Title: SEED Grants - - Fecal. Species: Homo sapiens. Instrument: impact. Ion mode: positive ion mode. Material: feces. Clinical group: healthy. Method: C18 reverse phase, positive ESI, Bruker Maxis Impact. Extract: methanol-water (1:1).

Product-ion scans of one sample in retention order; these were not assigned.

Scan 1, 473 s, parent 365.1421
mz	Rel. Int.
105.0334	3.8
123.1182	4.2
243.1021	6.8
362.3690	5.8
363.3737	5.2
365.1421	100.0

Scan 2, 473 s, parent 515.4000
mz	Rel. Int.
135.1157	1.0
142.0297	12.3
147.1182	0.9
320.2317	0.8
363.1750	1.5
397.2964	0.9
473.3136	0.8
512.3836	1.1
513.3625	10.3
515.3981	100.0

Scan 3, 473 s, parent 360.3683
mz	Rel. Int.
91.0571	49.9
105.0348	5.5
119.0887	4.9
158.9988	8.4
163.0783	13.2
177.0093	4.0
268.3052	76.9
269.3072	13.3
360.3689	100.0

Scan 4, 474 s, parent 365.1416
mz	Rel. Int.
83.0929	3.3
243.0997	11.7
245.0758	3.3
317.2069	23.6
349.2028	3.3
363.2567	4.1
363.3788	9.5
365.1424	100.0

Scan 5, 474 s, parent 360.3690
mz	Rel. Int.
91.0565	45.9
98.9792	3.5
105.0366	7.9
163.0785	8.2
237.0307	3.2
268.3053	82.0
269.3081	12.6
317.2088	4.3
358.3559	3.3
360.3690	100.0

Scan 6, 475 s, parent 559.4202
mz	Rel. Int.
147.1209	1.2
309.2134	1.3
337.2383	2.0
411.3638	1.3
419.2427	1.0
543.4150	1.3
556.3915	5.9
557.3955	15.3
557.4655	1.6
559.4226	100.0

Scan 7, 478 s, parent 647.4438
mz	Rel. Int.
148.0060	1.6
337.1097	45.0
338.1125	4.1
589.4344	2.8
644.3878	1.7
644.4539	6.3
645.4181	7.4
645.4512	6.9
645.9080	1.7
647.4432	100.0

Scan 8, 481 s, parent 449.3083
mz	Rel. Int.
135.1182	2.8
161.1375	2.3
165.0926	3.9
239.1539	2.1
321.2453	2.5
362.2588	2.4
393.3556	2.3
413.3500	3.0
447.3124	11.2
449.3082	100.0

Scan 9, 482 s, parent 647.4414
mz	Rel. Int.
126.0210	1.6
337.0343	1.9
337.1095	96.1
338.1115	10.9
523.3838	1.8
589.4333	2.3
638.9232	1.8
644.4474	12.4
645.4575	14.8
647.4453	100.0

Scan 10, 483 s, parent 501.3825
mz	Rel. Int.
498.2832	0.9
499.3211	0.8
499.3714	1.6
501.3828	100.0

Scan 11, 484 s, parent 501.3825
mz	Rel. Int.
442.2172	0.5
498.2840	1.5
498.3416	0.5
499.2964	0.9
499.3520	1.9
501.3826	100.0

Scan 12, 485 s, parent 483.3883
mz	Rel. Int.
369.2129	3.6
383.2979	8.4
436.3946	3.3
464.3958	35.1
465.3980	16.8
480.3577	4.2
480.4137	3.0
481.3296	13.9
481.3706	45.4
483.3887	100.0

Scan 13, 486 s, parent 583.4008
mz	Rel. Int.
117.0933	0.5
214.1476	0.6
267.1650	0.5
580.3929	1.2
580.8883	0.6
581.3023	0.7
581.3951	1.8
583.4005	100.0

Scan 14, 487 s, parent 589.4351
mz	Rel. Int.
317.1748	6.8
343.1669	4.7
344.1777	4.4
411.3678	3.6
519.2622	3.9
586.3818	5.8
586.4274	9.2
587.0395	3.9
587.4301	31.8
589.4366	100.0

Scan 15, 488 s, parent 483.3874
mz	Rel. Int.
369.2133	3.8
436.3956	4.4
464.3303	3.9
464.3933	52.4
465.3983	21.7
480.3499	3.6
481.2799	13.5
481.3265	19.3
481.3697	21.4
483.3897	100.0

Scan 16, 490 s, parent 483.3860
mz	Rel. Int.
85.0322	3.6
425.2194	7.8
436.3997	3.6
453.3790	4.3
464.3935	58.9
465.3977	20.0
466.4005	4.9
481.2830	100.0
481.3694	39.3
483.3877	85.9

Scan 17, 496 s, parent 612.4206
mz	Rel. Int.
175.1347	1.3
315.1013	2.0
317.1749	1.5
336.2350	2.1
597.4522	2.4
609.3552	2.5
609.4150	8.2
609.9146	3.1
610.4161	3.6
612.4180	100.0

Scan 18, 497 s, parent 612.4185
mz	Rel. Int.
259.0355	1.5
269.1369	1.8
315.0996	1.7
317.1718	1.5
561.2503	1.3
609.3525	1.4
609.4136	4.4
609.9171	2.5
610.4160	2.3
612.4198	100.0

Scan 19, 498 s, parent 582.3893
mz	Rel. Int.
180.9908	2.8
235.0058	2.6
262.9999	3.7
267.1609	6.4
532.3494	3.7
535.3008	2.6
579.3640	4.6
579.3967	6.0
580.3972	4.0
582.3898	100.0

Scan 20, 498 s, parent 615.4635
mz	Rel. Int.
259.0374	1.8
269.1391	3.3
315.0994	3.8
317.1727	1.5
561.2485	1.8
612.4195	100.0
612.9205	67.0
613.4239	38.3
613.9232	9.3
615.4622	16.3

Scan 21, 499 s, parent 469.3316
mz	Rel. Int.
133.1051	3.5
187.0388	100.0
188.0417	6.3
205.0486	5.6
401.3026	4.4
466.3373	3.3
466.4047	7.0
467.3502	14.4
467.4061	14.4
469.3347	32.7

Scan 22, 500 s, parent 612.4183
mz	Rel. Int.
259.0344	1.0
269.1390	1.8
315.0996	2.7
317.1766	1.7
561.2490	0.9
609.3408	1.4
609.4147	3.3
609.9116	1.3
610.4136	1.8
612.4183	100.0

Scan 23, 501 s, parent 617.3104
mz	Rel. Int.
259.0366	11.5
269.1368	19.8
315.0991	31.1
389.1718	17.8
540.0081	25.1
561.2479	11.9
613.9230	23.4
614.4310	18.2
615.4611	59.1
617.3103	100.0

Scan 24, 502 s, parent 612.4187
mz	Rel. Int.
269.1355	1.1
283.2675	0.8
315.0966	1.0
317.1740	1.3
609.3425	1.4
609.4123	3.2
609.9100	0.9
610.4143	1.4
610.4702	0.8
612.4188	100.0

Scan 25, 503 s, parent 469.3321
mz	Rel. Int.
109.1028	4.0
187.0384	100.0
188.0400	10.0
205.0515	8.3
401.2964	3.6
466.3352	3.9
466.4055	11.5
467.3394	9.0
467.4115	10.2
469.3309	28.4

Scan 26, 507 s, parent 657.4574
mz	Rel. Int.
309.2758	1.1
351.2233	1.6
611.4137	1.4
654.3981	2.4
654.4454	2.9
654.8787	1.2
655.0844	3.1
655.4230	7.8
655.7546	1.2
657.4589	100.0

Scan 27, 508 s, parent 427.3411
mz	Rel. Int.
90.9769	3.6
109.1016	3.4
120.0822	12.8
165.0842	3.7
166.0867	6.7
425.3114	3.6
425.3421	4.7
427.3416	100.0

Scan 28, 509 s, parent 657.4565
mz	Rel. Int.
310.2826	1.2
351.2283	1.0
654.3574	1.2
654.4299	1.5
654.7513	1.2
654.8840	0.9
655.0818	1.4
655.4280	3.6
655.7544	1.3
657.4569	100.0

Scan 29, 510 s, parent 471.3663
mz	Rel. Int.
107.0854	2.1
137.1331	2.6
161.1341	2.7
187.0375	22.2
188.0399	3.3
249.1433	2.4
469.3496	10.5
469.4169	3.2
471.3680	100.0

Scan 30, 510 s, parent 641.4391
mz	Rel. Int.
117.0930	1.2
305.1545	1.2
313.2007	1.0
638.4356	2.2
638.5089	2.0
638.9216	1.0
639.3463	0.9
639.4389	4.3
639.5099	1.5
641.4382	100.0

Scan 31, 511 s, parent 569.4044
mz	Rel. Int.
90.9802	1.8
121.1018	1.6
226.9537	2.2
550.4516	2.6
566.3678	2.4
566.4240	2.2
567.0391	1.9
567.3818	8.4
567.8647	3.8
569.4047	100.0

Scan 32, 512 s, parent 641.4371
mz	Rel. Int.
117.0932	0.7
175.1352	0.8
305.1598	1.3
337.1087	1.3
339.2209	0.7
638.4336	2.1
639.4395	2.8
639.5148	1.0
639.9167	0.8
641.4370	100.0

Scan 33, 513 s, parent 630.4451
mz	Rel. Int.
117.0919	69.1
175.1333	66.3
327.2289	87.3
389.2498	52.1
447.2935	51.8
505.3353	41.1
621.4178	40.3
627.4374	100.0
628.4228	49.9
630.4530	86.5

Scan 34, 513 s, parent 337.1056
mz	Rel. Int.
93.0716	2.3
334.3023	4.2
335.1846	10.6
335.3105	8.0
337.1058	100.0

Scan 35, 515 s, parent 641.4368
mz	Rel. Int.
117.0910	0.5
305.1566	0.7
389.2530	0.8
447.2945	0.7
563.3790	0.6
638.4318	1.4
638.5052	0.8
639.4413	1.4
639.5095	0.5
641.4370	100.0

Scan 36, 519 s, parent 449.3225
mz	Rel. Int.
446.3097	3.0
446.3965	11.4
447.2990	6.3
447.3425	9.1
447.4065	3.6
449.3250	100.0

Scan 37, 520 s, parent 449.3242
mz	Rel. Int.
180.1050	3.6
446.2404	2.3
446.2810	2.3
446.3285	2.7
446.4009	6.0
447.2882	3.4
447.3934	4.1
449.3255	100.0

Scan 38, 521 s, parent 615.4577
mz	Rel. Int.
315.1622	2.1
317.1735	14.8
318.1758	4.0
337.2369	7.5
597.4588	3.0
612.4171	15.5
612.7024	2.3
612.9196	8.5
613.4342	19.5
615.4586	100.0

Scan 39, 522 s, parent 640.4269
mz	Rel. Int.
305.1550	1.7
359.2150	2.1
604.3939	1.7
621.4423	1.7
637.4356	12.4
638.3998	2.6
638.4410	7.0
638.4924	2.2
638.9162	1.9
640.4265	100.0

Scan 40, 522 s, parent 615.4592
mz	Rel. Int.
315.1588	3.2
317.1711	9.0
319.1846	2.0
335.2154	1.7
337.2349	14.8
597.4415	2.0
612.4230	14.8
612.9168	7.0
613.4420	14.8
615.4590	100.0

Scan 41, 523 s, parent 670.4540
mz	Rel. Int.
117.0899	1.2
175.1348	1.3
337.1078	0.9
667.4167	2.5
667.4805	4.2
667.5031	4.4
668.4409	1.7
668.5152	2.4
668.7544	2.9
670.4565	100.0

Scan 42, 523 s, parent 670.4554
mz	Rel. Int.
117.0944	0.7
621.4194	0.6
640.4248	0.7
667.3919	2.1
667.4462	3.0
667.5150	2.5
668.4514	1.7
668.5132	2.3
668.7546	2.1
670.4561	100.0

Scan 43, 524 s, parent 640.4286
mz	Rel. Int.
305.1553	3.5
325.1975	2.7
359.2184	3.3
637.3603	6.8
637.4388	27.1
637.7303	3.3
638.0549	2.9
638.4417	10.2
638.9152	3.3
640.4255	100.0

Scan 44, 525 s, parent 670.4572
mz	Rel. Int.
117.0919	0.6
447.2925	0.7
505.3328	0.6
667.4152	0.9
667.4599	1.0
667.5142	1.0
668.4189	0.6
668.4985	0.6
668.7465	0.8
670.4577	100.0

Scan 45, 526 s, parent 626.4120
mz	Rel. Int.
478.9964	4.3
541.0111	7.9
603.4066	6.4
603.9134	5.3
623.0314	85.4
623.4152	6.0
623.4825	3.6
624.0308	20.0
624.7251	7.7
626.4128	100.0

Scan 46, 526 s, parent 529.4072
mz	Rel. Int.
149.1330	2.9
159.1509	4.0
187.1515	2.6
526.3962	4.2
526.4588	14.8
527.3892	6.2
527.4622	6.6
529.4076	100.0

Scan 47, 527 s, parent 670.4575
mz	Rel. Int.
117.0918	0.6
389.2516	0.7
407.2003	0.6
505.3308	0.5
667.4212	0.7
667.4454	0.8
667.5110	0.6
668.7545	0.6
670.4575	100.0

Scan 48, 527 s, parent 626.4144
mz	Rel. Int.
541.0140	8.1
603.4104	4.9
603.9162	4.7
623.0320	88.6
623.3386	3.1
623.4319	4.9
624.0342	19.1
624.4378	4.5
624.7248	10.1
626.4133	100.0

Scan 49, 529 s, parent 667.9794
mz	Rel. Int.
117.0938	39.4
389.2560	59.1
447.2913	47.8
524.5044	82.8
664.4491	69.6
664.7565	45.7
664.9391	43.8
665.4411	93.3
665.4910	100.0
666.4581	55.5

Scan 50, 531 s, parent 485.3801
mz	Rel. Int.
165.0916	4.5
340.2276	4.1
437.2627	11.2
482.3297	4.0
482.4328	14.7
483.2792	4.8
483.3504	30.3
485.3808	100.0

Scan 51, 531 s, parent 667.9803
mz	Rel. Int.
389.2476	15.6
447.2939	16.2
524.5049	100.0
525.5086	24.9
664.4370	42.0
664.7614	19.2
664.9420	33.0
665.4398	40.6
665.4871	71.1
666.4189	17.6

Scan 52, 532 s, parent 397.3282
mz	Rel. Int.
105.0721	10.6
109.1010	9.4
337.1115	9.8
365.3214	16.0
397.3268	100.0

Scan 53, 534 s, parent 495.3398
mz	Rel. Int.
90.9769	4.6
158.9665	12.3
226.9479	7.7
453.3392	4.6
459.3228	100.0
474.4020	7.0
492.4174	7.8
493.3486	44.1
493.4185	9.4
495.3417	89.7

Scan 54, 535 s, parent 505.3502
mz	Rel. Int.
132.1015	2.6
133.1022	1.1
249.1088	1.7
460.3284	1.1
461.3281	5.3
502.3444	3.3
502.4225	1.3
502.4607	2.7
503.3489	4.7
505.3495	100.0

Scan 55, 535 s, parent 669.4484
mz	Rel. Int.
525.5081	3.3
633.4193	1.5
666.4199	3.4
666.4954	4.9
666.7427	6.6
667.0811	6.6
667.4430	5.0
667.4890	4.7
667.7556	1.7
669.4485	100.0

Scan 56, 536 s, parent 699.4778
mz	Rel. Int.
117.0917	1.0
175.1331	0.9
337.1056	0.9
401.2293	1.2
679.4656	0.8
696.4637	1.3
696.9526	0.8
697.4645	3.0
697.9595	1.1
699.4758	100.0

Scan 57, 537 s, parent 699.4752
mz	Rel. Int.
117.0910	1.0
175.1325	0.7
389.2495	0.6
401.2285	1.1
447.2934	0.6
696.4423	1.0
696.5841	0.8
697.4550	1.7
697.9677	0.8
699.4756	100.0

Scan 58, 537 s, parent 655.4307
mz	Rel. Int.
337.1056	18.0
338.1078	19.1
339.1130	3.3
632.4282	5.2
632.9256	3.3
652.0720	5.8
652.4098	9.4
652.7403	3.1
653.4414	11.0
655.4316	100.0

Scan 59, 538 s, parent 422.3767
mz	Rel. Int.
109.0994	0.9
123.1129	0.6
135.1176	0.7
162.9806	0.9
180.9878	0.9
189.1637	0.7
191.1779	0.6
240.9176	1.7
420.3593	0.7
422.3773	100.0

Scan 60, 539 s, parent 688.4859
mz	Rel. Int.
117.0914	81.2
175.1331	47.6
389.2486	62.1
447.2902	100.0
505.3374	64.4
563.3738	45.4
621.4178	51.1
685.4530	63.5
686.4603	62.3
688.4882	37.5

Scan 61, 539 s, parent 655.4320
mz	Rel. Int.
337.1035	22.6
338.1063	24.4
339.1143	5.0
632.4227	3.7
632.9324	4.2
633.4350	2.3
652.0710	2.7
652.4431	11.7
653.4354	14.4
655.4313	100.0

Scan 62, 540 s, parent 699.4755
mz	Rel. Int.
117.0904	0.6
389.2494	0.6
447.2889	0.5
563.3735	0.5
696.4635	0.6
697.4624	1.1
699.4751	100.0

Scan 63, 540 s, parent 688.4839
mz	Rel. Int.
117.0909	78.6
175.1332	54.3
389.2491	62.6
447.2928	100.0
505.3354	91.1
563.3773	71.1
621.4144	61.6
679.4575	45.6
685.4672	74.0
686.4490	61.4

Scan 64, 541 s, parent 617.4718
mz	Rel. Int.
337.2349	18.0
339.2486	8.9
477.9875	11.3
540.0048	36.9
558.0139	10.5
614.4560	13.1
614.7177	21.4
615.0548	23.9
615.4504	95.9
617.4708	100.0

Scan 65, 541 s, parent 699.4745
mz	Rel. Int.
117.0913	0.5
389.2513	0.9
447.2924	0.6
505.3297	0.7
563.3685	0.6
696.4738	0.8
697.4674	1.0
699.4743	100.0

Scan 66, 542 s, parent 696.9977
mz	Rel. Int.
117.0909	10.2
389.2492	10.5
447.2916	13.9
505.3411	18.0
506.3409	10.2
621.4106	10.9
693.4518	100.0
694.4576	76.4
694.5767	13.9
695.4614	41.9

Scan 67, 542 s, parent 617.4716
mz	Rel. Int.
337.2323	14.3
477.9866	19.7
540.0030	46.6
558.0120	21.7
614.4615	15.1
614.7166	28.3
615.0515	29.3
615.3945	38.7
615.4558	82.2
617.4724	100.0

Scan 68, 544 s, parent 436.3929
mz	Rel. Int.
135.1150	3.4
137.1310	3.5
149.0972	2.9
205.1587	3.2
233.1583	2.4
233.1889	3.7
243.2145	2.2
287.2399	2.3
434.3833	4.0
436.3921	100.0

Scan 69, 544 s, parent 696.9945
mz	Rel. Int.
115.0743	24.7
117.0915	30.7
337.1028	93.6
505.3326	31.0
693.4500	100.0
693.7797	35.8
694.1176	33.9
694.4554	73.7
694.5761	31.2
695.4679	52.9

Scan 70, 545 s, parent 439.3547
mz	Rel. Int.
123.1164	4.8
133.1020	3.6
137.1317	3.2
145.1017	2.8
287.2377	3.5
436.3925	100.0
437.2945	3.8
437.3485	4.8
437.3957	40.9
439.3524	57.9

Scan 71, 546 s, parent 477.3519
mz	Rel. Int.
219.0996	10.9
462.4104	68.6
463.4081	20.6
474.3374	3.6
475.3332	25.1
475.4024	13.6
477.3543	100.0

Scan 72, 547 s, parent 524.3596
mz	Rel. Int.
209.1156	2.7
488.4172	1.6
506.4320	7.6
507.4306	3.5
521.3763	15.3
522.3823	10.2
522.4520	4.7
522.5965	1.8
524.3585	100.0

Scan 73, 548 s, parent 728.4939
mz	Rel. Int.
339.2682	1.0
365.1377	1.4
414.2970	1.8
599.4228	1.0
724.4600	0.8
724.9642	10.3
725.4663	5.7
725.9717	2.9
726.4739	1.2
728.4942	100.0

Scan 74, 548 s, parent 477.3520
mz	Rel. Int.
460.3976	3.2
462.3341	5.4
462.4067	80.6
463.4078	24.6
474.4045	3.6
475.3363	12.8
475.3669	10.0
477.3515	100.0

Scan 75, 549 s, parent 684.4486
mz	Rel. Int.
661.4463	3.6
661.9438	3.6
680.5906	3.3
680.9402	13.8
681.4396	9.9
681.5341	2.7
681.5964	12.5
682.4623	2.8
682.5977	3.4
684.4489	100.0

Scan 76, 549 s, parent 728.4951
mz	Rel. Int.
117.0914	0.9
389.2498	0.7
414.2978	1.5
447.2878	0.8
505.3298	0.6
563.3735	0.6
724.9614	2.7
725.4675	2.9
725.9667	1.0
728.4939	100.0

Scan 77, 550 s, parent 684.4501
mz	Rel. Int.
661.4521	3.9
680.5992	2.4
680.9382	10.4
681.4365	8.1
681.5950	12.0
681.9410	3.1
682.4479	2.3
682.4789	2.2
682.6001	2.8
684.4502	100.0

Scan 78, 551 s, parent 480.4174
mz	Rel. Int.
437.2692	1.9
462.4071	100.0
463.4094	41.7
464.4100	5.4
477.2590	3.3
477.3518	75.5
478.3552	41.9
480.4169	90.7

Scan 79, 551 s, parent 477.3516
mz	Rel. Int.
460.3848	0.7
462.4064	31.5
463.4106	8.3
464.4036	0.7
475.3070	1.5
475.3658	1.7
477.3528	100.0

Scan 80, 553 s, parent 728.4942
mz	Rel. Int.
337.1024	3.9
339.2660	0.8
389.2454	0.6
414.2974	3.4
447.2902	0.9
505.3262	0.7
724.9630	0.6
725.4650	0.9
726.7849	0.6
728.4937	100.0

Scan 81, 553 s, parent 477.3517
mz	Rel. Int.
435.2463	0.6
462.4060	56.0
463.3546	0.7
463.4075	12.8
464.4162	1.1
474.3315	0.9
475.3142	1.1
475.3961	1.3
475.8133	0.7
477.3518	100.0

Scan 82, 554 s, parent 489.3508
mz	Rel. Int.
233.1134	100.0
234.1177	14.8
235.1315	7.4
240.9171	9.7
361.1897	24.0
417.2526	13.3
472.3911	16.4
473.3929	5.0
487.3571	37.9
489.3519	33.4

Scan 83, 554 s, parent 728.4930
mz	Rel. Int.
117.0899	0.6
337.1021	2.7
389.2493	0.8
414.2972	4.0
447.2906	0.6
505.3289	0.7
563.3721	0.7
725.4655	0.7
726.7844	0.8
728.4929	100.0

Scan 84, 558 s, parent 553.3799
mz	Rel. Int.
264.2686	8.8
265.2705	1.5
550.3696	1.3
550.4146	1.3
550.4562	2.0
550.6287	1.7
551.3849	2.6
551.4474	1.3
551.6323	1.7
553.3784	100.0

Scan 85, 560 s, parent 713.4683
mz	Rel. Int.
339.2674	2.3
414.2974	5.7
643.4236	1.8
690.4670	2.7
690.9655	2.1
710.4146	4.0
710.5151	2.6
711.5221	3.6
711.9163	1.8
713.4689	100.0

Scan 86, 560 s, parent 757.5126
mz	Rel. Int.
389.2452	0.7
445.2272	0.7
447.2865	0.9
476.2648	0.6
563.3702	0.8
754.4951	1.7
754.5247	1.7
755.5060	1.9
755.5658	1.7
757.5128	100.0

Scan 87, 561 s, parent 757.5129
mz	Rel. Int.
117.0904	0.8
175.1323	0.7
447.2891	0.7
563.3696	0.8
753.9868	0.7
754.5002	1.4
754.5486	1.3
755.4932	0.9
755.5503	1.4
757.5129	100.0

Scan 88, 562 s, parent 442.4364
mz	Rel. Int.
72.0806	2.5
95.0849	2.3
109.0993	1.8
135.1160	2.4
163.1458	2.5
203.1773	1.8
259.0323	2.0
389.1632	2.6
439.4105	2.1
442.4373	100.0

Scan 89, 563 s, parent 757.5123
mz	Rel. Int.
117.0904	0.6
186.1224	0.5
389.2464	0.7
447.2893	0.7
505.3278	0.7
563.3715	0.7
754.4872	0.5
755.5435	0.7
757.5121	100.0

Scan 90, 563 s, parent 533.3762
mz	Rel. Int.
249.1064	1.9
531.3747	8.6
533.3762	100.0

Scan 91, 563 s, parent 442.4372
mz	Rel. Int.
72.0820	5.3
95.0863	2.4
109.1027	2.0
121.1002	2.4
123.1171	2.4
149.1323	2.7
262.8690	1.9
389.1672	2.8
440.4117	3.2
442.4366	100.0

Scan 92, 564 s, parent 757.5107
mz	Rel. Int.
117.0908	0.7
389.2484	0.6
447.2870	0.7
505.3290	0.8
563.3707	0.6
755.5490	0.6
757.5114	100.0

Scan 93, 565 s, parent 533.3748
mz	Rel. Int.
249.1079	0.7
530.3728	0.6
531.3794	7.0
533.3756	100.0

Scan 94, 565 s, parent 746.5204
mz	Rel. Int.
117.0902	80.9
175.1326	58.8
389.2475	86.0
447.2873	100.0
505.3307	90.5
563.3698	82.8
621.4081	74.0
679.4508	64.6
737.4908	44.3
743.4846	39.5

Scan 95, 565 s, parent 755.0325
mz	Rel. Int.
389.2471	72.5
447.2868	93.8
505.3316	96.2
563.3696	71.0
621.4103	67.2
751.4810	79.4
751.8081	96.7
752.1468	75.8
752.4893	100.0
753.5260	69.6

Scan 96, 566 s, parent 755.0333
mz	Rel. Int.
117.0905	63.2
389.2469	65.5
447.2887	95.1
505.3279	97.5
621.4066	67.1
679.4485	69.9
751.4805	89.2
751.8055	100.0
752.4755	79.1
753.4750	78.6

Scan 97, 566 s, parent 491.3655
mz	Rel. Int.
209.1152	4.0
233.1138	2.9
235.1289	3.8
240.9125	4.9
472.3870	3.3
474.4004	4.4
476.4235	3.0
488.3593	9.0
489.3482	20.1
491.3647	100.0

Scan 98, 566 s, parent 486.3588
mz	Rel. Int.
90.9768	4.3
158.9651	3.6
216.9197	4.9
226.9511	4.0
415.2807	4.5
437.2601	10.2
465.4161	13.6
472.3817	4.4
484.4113	4.8
486.3592	100.0

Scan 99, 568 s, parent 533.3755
mz	Rel. Int.
249.1084	1.0
275.1212	0.9
531.3784	5.4
533.3763	100.0

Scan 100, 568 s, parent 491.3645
mz	Rel. Int.
209.1138	2.9
240.9154	7.2
451.3520	3.0
474.4079	2.8
475.4131	2.1
476.4191	4.4
488.3586	5.8
489.3070	3.4
489.3594	8.3
491.3653	100.0
